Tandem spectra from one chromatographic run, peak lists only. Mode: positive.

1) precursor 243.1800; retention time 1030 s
x=120.0234 y=11
x=123.1169 y=100
x=128.1071 y=8
x=172.1936 y=5
x=173.1230 y=8
x=181.9301 y=22
x=193.1385 y=98
x=196.9535 y=73
x=197.9612 y=35
x=197.9738 y=5
x=214.9642 y=15
x=215.1518 y=13
x=224.9936 y=11
x=225.9773 y=13
x=226.1432 y=8
x=227.9355 y=21

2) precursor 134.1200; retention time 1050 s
x=72.0807 y=24
x=106.0080 y=17
x=116.1070 y=100
x=120.0236 y=6

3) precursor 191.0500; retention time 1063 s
x=98.9764 y=5
x=116.9872 y=38
x=119.0028 y=18
x=120.0235 y=8
x=129.9586 y=82
x=144.9821 y=85
x=145.9899 y=100
x=146.9975 y=12
x=162.9562 y=7
x=162.9923 y=9
x=164.0004 y=5
x=175.0489 y=13
x=175.9197 y=6
x=175.9641 y=17

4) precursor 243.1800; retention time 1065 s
x=81.0701 y=4
x=120.0237 y=11
x=123.1169 y=100
x=128.1070 y=9
x=171.8051 y=5
x=173.1228 y=7
x=181.9299 y=30
x=184.1700 y=9
x=193.1385 y=91
x=196.9536 y=91
x=197.9616 y=29
x=197.9736 y=5
x=198.9688 y=11
x=214.9636 y=16
x=215.1510 y=12
x=224.9929 y=11
x=225.1594 y=7
x=225.9775 y=25
x=226.1441 y=13
x=227.9352 y=18
x=238.9733 y=7

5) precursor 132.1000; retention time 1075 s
x=53.9397 y=5
x=76.0282 y=4
x=88.0756 y=100
x=114.0911 y=14
x=120.0235 y=11

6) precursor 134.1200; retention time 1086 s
x=72.0807 y=35
x=90.0494 y=5
x=106.0079 y=25
x=116.1070 y=100
x=120.0237 y=10

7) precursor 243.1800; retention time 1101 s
x=120.0236 y=21
x=123.1169 y=64
x=128.1077 y=4
x=173.1228 y=4
x=181.9300 y=23
x=184.1702 y=4
x=193.1385 y=63
x=196.9534 y=100
x=197.9614 y=35
x=198.9693 y=11
x=214.9640 y=13
x=215.1513 y=9
x=224.9933 y=11
x=225.9778 y=17
x=226.1449 y=5
x=227.9357 y=26
x=238.9722 y=6

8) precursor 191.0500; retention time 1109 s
x=98.9765 y=7
x=116.9872 y=33
x=119.0028 y=16
x=120.0236 y=10
x=129.9586 y=80
x=144.9821 y=75
x=145.9899 y=100
x=146.9977 y=11
x=162.9559 y=5
x=162.9925 y=7
x=164.0005 y=7
x=175.0490 y=15
x=175.9640 y=10

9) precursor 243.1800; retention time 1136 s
x=120.0238 y=14
x=123.1169 y=54
x=181.9301 y=23
x=184.1696 y=5
x=193.1386 y=59
x=196.9535 y=100
x=197.9612 y=36
x=198.9692 y=13
x=214.9643 y=12
x=215.1515 y=7
x=215.9726 y=4
x=224.9931 y=5
x=225.9774 y=15
x=226.1437 y=7
x=227.9355 y=24

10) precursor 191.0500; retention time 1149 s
x=98.9766 y=8
x=116.9872 y=30
x=119.0028 y=18
x=120.0236 y=8
x=129.9587 y=81
x=144.9822 y=72
x=145.9899 y=100
x=146.9976 y=13
x=162.9561 y=8
x=162.9929 y=8
x=164.0005 y=7
x=175.0487 y=13
x=175.9640 y=15

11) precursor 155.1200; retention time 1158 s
x=55.0478 y=4
x=65.9698 y=4
x=69.9624 y=4
x=85.0840 y=12
x=111.0915 y=4
x=112.0272 y=4
x=112.0757 y=71
x=112.0950 y=24
x=119.9789 y=4
x=120.0233 y=12
x=127.1059 y=9
x=128.0901 y=10
x=136.0057 y=6
x=137.0711 y=7
x=137.1073 y=6
x=138.0744 y=100

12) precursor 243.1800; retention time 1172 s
x=120.0238 y=10
x=123.1169 y=38
x=136.0056 y=4
x=173.1231 y=4
x=181.9300 y=19
x=193.1385 y=48
x=196.9535 y=100
x=197.9516 y=5
x=197.9614 y=35
x=198.9696 y=7
x=214.9643 y=11
x=215.1519 y=7
x=224.9935 y=7
x=225.1604 y=8
x=225.9776 y=17
x=226.1445 y=6
x=227.9354 y=26

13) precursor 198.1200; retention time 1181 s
x=111.0916 y=8
x=120.0237 y=5
x=154.1340 y=24
x=169.9301 y=100
x=170.9140 y=12
x=177.9352 y=9
x=180.1496 y=23
x=180.9351 y=9
x=181.0975 y=7
x=193.9301 y=21
x=195.9458 y=39

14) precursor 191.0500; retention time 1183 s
x=116.9872 y=39
x=119.0028 y=17
x=120.0236 y=8
x=129.9586 y=92
x=136.0055 y=4
x=144.9822 y=92
x=145.9899 y=100
x=146.9978 y=10
x=162.9564 y=6
x=162.9931 y=7
x=164.0003 y=5
x=175.0489 y=22
x=175.9198 y=7
x=175.9642 y=18

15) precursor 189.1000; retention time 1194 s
x=120.0235 y=16
x=127.9630 y=5
x=129.1022 y=9
x=145.0059 y=18
x=145.0423 y=100
x=171.1169 y=6

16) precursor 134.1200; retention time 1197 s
x=72.0807 y=35
x=106.0080 y=8
x=116.1070 y=100
x=120.0236 y=23

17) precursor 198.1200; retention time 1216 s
x=111.0918 y=11
x=120.0236 y=8
x=153.1021 y=5
x=154.1340 y=20
x=169.9300 y=100
x=170.9141 y=13
x=171.9218 y=5
x=177.9350 y=6
x=180.1495 y=27
x=180.9349 y=7
x=181.0975 y=6
x=187.9420 y=5
x=193.9301 y=24
x=195.9457 y=34

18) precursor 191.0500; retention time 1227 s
x=116.9872 y=32
x=119.0028 y=16
x=120.0236 y=8
x=129.9586 y=74
x=144.9822 y=67
x=145.0273 y=5
x=145.9899 y=100
x=146.9976 y=14
x=162.9556 y=7
x=162.9925 y=5
x=164.0009 y=5
x=175.0487 y=14
x=175.9637 y=14

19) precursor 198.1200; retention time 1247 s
x=111.0916 y=9
x=120.0236 y=11
x=153.1022 y=13
x=154.1340 y=20
x=169.9301 y=100
x=170.9141 y=16
x=177.9351 y=10
x=179.9511 y=4
x=180.1496 y=20
x=180.9351 y=5
x=181.0975 y=6
x=187.9411 y=5
x=193.9301 y=22
x=195.9457 y=37

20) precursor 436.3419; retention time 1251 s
x=120.0235 y=12
x=211.1513 y=4
x=220.7449 y=5
x=281.0692 y=4
x=337.2301 y=10
x=337.9716 y=7
x=354.8665 y=4
x=362.3512 y=4
x=368.8743 y=5
x=391.2844 y=100
x=417.7924 y=6

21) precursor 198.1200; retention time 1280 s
x=111.0919 y=10
x=153.1022 y=32
x=154.1340 y=18
x=169.9300 y=100
x=170.9142 y=21
x=171.9217 y=6
x=177.9349 y=5
x=180.1496 y=18
x=180.9348 y=8
x=181.0975 y=5
x=187.9410 y=7
x=193.9301 y=25
x=195.9457 y=44

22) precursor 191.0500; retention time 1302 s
x=98.9766 y=8
x=116.9871 y=29
x=119.0029 y=15
x=129.9587 y=66
x=136.0058 y=4
x=144.9822 y=69
x=145.9899 y=100
x=146.9977 y=14
x=162.9561 y=6
x=162.9927 y=7
x=164.0008 y=6
x=175.0488 y=13
x=175.9642 y=13

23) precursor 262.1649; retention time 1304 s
x=62.8945 y=6
x=65.0440 y=7
x=91.9319 y=6
x=95.0511 y=8
x=115.1184 y=6
x=120.0237 y=15
x=121.8655 y=7
x=153.1284 y=6
x=169.8775 y=6
x=173.9729 y=6
x=231.0801 y=6
x=244.1908 y=100
x=247.8934 y=15

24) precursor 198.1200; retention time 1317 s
x=111.0916 y=13
x=120.0238 y=10
x=153.1023 y=48
x=154.1340 y=26
x=169.9300 y=100
x=170.9142 y=13
x=177.9354 y=8
x=180.1496 y=26
x=180.9352 y=7
x=181.0974 y=8
x=187.9408 y=6
x=193.9301 y=17
x=195.9456 y=39

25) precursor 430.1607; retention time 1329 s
x=120.0235 y=7
x=318.9229 y=14
x=320.9192 y=26
x=331.7970 y=7
x=342.0191 y=5
x=347.8498 y=5
x=368.0761 y=10
x=385.1031 y=100
x=385.2054 y=5

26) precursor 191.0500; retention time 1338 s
x=98.9766 y=4
x=116.9872 y=33
x=119.0029 y=13
x=120.0238 y=5
x=129.9587 y=76
x=144.9822 y=78
x=145.9899 y=100
x=146.9976 y=9
x=162.9562 y=6
x=162.9925 y=9
x=164.0007 y=4
x=175.0488 y=14
x=175.9642 y=14

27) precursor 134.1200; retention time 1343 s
x=72.0807 y=35
x=106.0078 y=13
x=116.1070 y=100
x=120.0236 y=7

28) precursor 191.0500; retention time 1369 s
x=98.9766 y=7
x=116.9872 y=29
x=119.0029 y=12
x=120.0234 y=7
x=129.9587 y=65
x=144.9821 y=67
x=145.0267 y=5
x=145.9899 y=100
x=146.9976 y=11
x=162.9566 y=4
x=162.9927 y=6
x=164.0002 y=6
x=175.0490 y=20
x=175.9194 y=5
x=175.9641 y=14

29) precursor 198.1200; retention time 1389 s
x=111.0918 y=7
x=120.0236 y=10
x=153.1022 y=59
x=154.0969 y=5
x=154.1340 y=22
x=169.9300 y=100
x=170.9141 y=14
x=177.9350 y=6
x=180.1496 y=23
x=180.9349 y=5
x=181.0974 y=6
x=193.9302 y=20
x=195.9457 y=41

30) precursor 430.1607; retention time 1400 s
x=208.9529 y=7
x=318.9217 y=17
x=320.9191 y=37
x=331.7965 y=7
x=342.0176 y=7
x=347.8484 y=6
x=368.0768 y=10
x=385.1030 y=100
x=385.2067 y=41

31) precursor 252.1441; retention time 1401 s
x=104.1070 y=100
x=105.1103 y=82
x=132.1019 y=26
x=133.1053 y=32
x=237.9391 y=5

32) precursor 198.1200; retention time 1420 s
x=111.0918 y=9
x=120.0241 y=8
x=153.1023 y=46
x=154.1339 y=18
x=169.9300 y=100
x=170.9142 y=12
x=171.9219 y=7
x=177.9349 y=6
x=180.1495 y=29
x=180.9345 y=8
x=187.9404 y=7
x=193.9303 y=22
x=195.9458 y=43

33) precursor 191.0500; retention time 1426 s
x=98.9764 y=8
x=116.9872 y=38
x=119.0029 y=16
x=129.9586 y=84
x=144.9822 y=77
x=145.0269 y=4
x=145.9899 y=100
x=146.9977 y=10
x=162.9563 y=7
x=162.9926 y=6
x=164.0005 y=6
x=175.0488 y=15
x=175.9640 y=12

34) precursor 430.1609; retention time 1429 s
x=120.0234 y=5
x=208.9535 y=9
x=222.0281 y=5
x=318.9222 y=17
x=320.9189 y=37
x=331.7961 y=9
x=342.0185 y=5
x=368.0746 y=9
x=385.1028 y=100
x=385.2067 y=48

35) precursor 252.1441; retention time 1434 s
x=104.1070 y=100
x=105.1103 y=85
x=132.1018 y=31
x=133.1053 y=39
x=136.0054 y=5
x=237.9397 y=5

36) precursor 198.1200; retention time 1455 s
x=111.0918 y=7
x=120.0235 y=9
x=136.0057 y=4
x=153.1023 y=39
x=154.1338 y=22
x=169.9300 y=100
x=170.9140 y=12
x=177.9355 y=6
x=180.1494 y=29
x=180.9358 y=5
x=181.0969 y=7
x=185.9012 y=4
x=187.9405 y=7
x=193.9300 y=23
x=195.9457 y=39

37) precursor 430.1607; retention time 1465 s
x=120.0234 y=6
x=208.9534 y=5
x=318.9219 y=17
x=320.9193 y=33
x=331.7990 y=8
x=342.0167 y=6
x=368.0782 y=9
x=385.1033 y=100
x=385.2068 y=6

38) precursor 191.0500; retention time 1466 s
x=116.9872 y=29
x=119.0029 y=13
x=129.9586 y=69
x=136.0055 y=4
x=144.9821 y=58
x=145.0269 y=4
x=145.9899 y=100
x=146.9976 y=9
x=162.9559 y=4
x=162.9930 y=5
x=164.0004 y=7
x=175.0487 y=11
x=175.9640 y=12

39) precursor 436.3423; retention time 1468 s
x=120.0236 y=10
x=130.1157 y=5
x=134.8898 y=6
x=159.1351 y=6
x=214.7816 y=5
x=223.1869 y=5
x=223.1901 y=5
x=230.8731 y=6
x=253.1754 y=6
x=275.2831 y=5
x=275.8486 y=6
x=311.3103 y=5
x=322.9175 y=11
x=324.9135 y=10
x=337.2308 y=17
x=337.9732 y=8
x=386.9893 y=5
x=391.2844 y=100
x=418.3286 y=8
x=432.2291 y=6

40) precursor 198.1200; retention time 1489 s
x=111.0917 y=9
x=120.0236 y=7
x=153.1024 y=16
x=154.1339 y=24
x=169.9300 y=100
x=170.9141 y=13
x=177.9352 y=5
x=180.1496 y=16
x=180.9348 y=5
x=181.0972 y=8
x=187.9411 y=7
x=193.9303 y=19
x=195.9458 y=31

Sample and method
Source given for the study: environmental samples
Instrument: LTQ Orbitrap Velos Pro
Preparation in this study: Filtered stream water, nano-HPLC on in-house C18 column (ACN/water/formic acid gradient), LTQ Orbitrap Velos Pro, positive ESI, data-dependent top 5 CID MS2.
Setting: Alex Branch stream
Health: hydraulic fracturing impacted
Treatment: DBNPA biocide
Material: stream water
Microcosm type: biotic
Time: day 28
Data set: The impacts of the biocide 2-2-dibromo-3-nitrilopropionamide on microbial community structure and degradation potential in streams impacted by hydraulic fracturing activity
Repository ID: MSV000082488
